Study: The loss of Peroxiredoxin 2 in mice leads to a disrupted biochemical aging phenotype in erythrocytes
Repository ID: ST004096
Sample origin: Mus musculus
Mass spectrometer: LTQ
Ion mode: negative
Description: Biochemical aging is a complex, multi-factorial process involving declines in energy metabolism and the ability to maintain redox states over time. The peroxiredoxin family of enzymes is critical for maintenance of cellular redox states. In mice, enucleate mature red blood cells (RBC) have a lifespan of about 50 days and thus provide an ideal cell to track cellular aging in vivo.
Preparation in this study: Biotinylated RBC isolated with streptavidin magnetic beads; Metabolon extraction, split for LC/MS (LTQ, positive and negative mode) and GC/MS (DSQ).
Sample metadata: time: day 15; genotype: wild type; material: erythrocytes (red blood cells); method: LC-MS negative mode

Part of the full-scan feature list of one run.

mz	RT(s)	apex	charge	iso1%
303.1	150	1.3e3	-	-
328.4	150	1.8e3	-	-
329.2	150	1.6e3	-	-
440.0	150	1.4e3	-	-
237.1	151	3.2e3	-	-
266.4	151	1.6e3	-	-
156.4	151	3.3e3	-	-
296.3	151	1.3e3	-	-
427.2	151	6.5e3	1	26
333.7	151	1.5e3	-	-
350.1	151	1.4e3	-	-
148.2	152	6.3e3	-	-
244.3	152	2.4e3	-	-
313.0	153	1.3e3	-	-
110.2	154	1.4e3	-	-
316.8	154	3.4e3	-	-
627.4	154	1.3e3	1	65
357.0	155	2.8e3	1	27
267.2	155	2.1e3	-	-
365.3	155	1.7e3	-	-
285.2	156	1.8e3	-	-
557.9	156	1.7e3	1	31
574.1	156	1.5e3	-	-
170.2	157	3.6e3	-	-
350.7	157	1.9e3	-	-
240.2	157	1.4e3	-	-
293.2	157	1.3e3	-	-
389.0	157	3.6e3	-	-
546.2	157	1.3e3	-	-
194.2	158	4.9e3	-	-
272.6	158	1.4e3	-	-
485.0	158	1.3e3	-	-
266.6	158	2.6e3	-	-
439.4	158	1.3e3	-	-
417.3	159	1.7e3	-	-
258.7	159	1.6e3	-	-
312.5	159	2.1e3	-	-
373.1	159	2.1e3	-	-
286.7	160	3.7e3	1	28
225.2	160	3.1e3	-	-
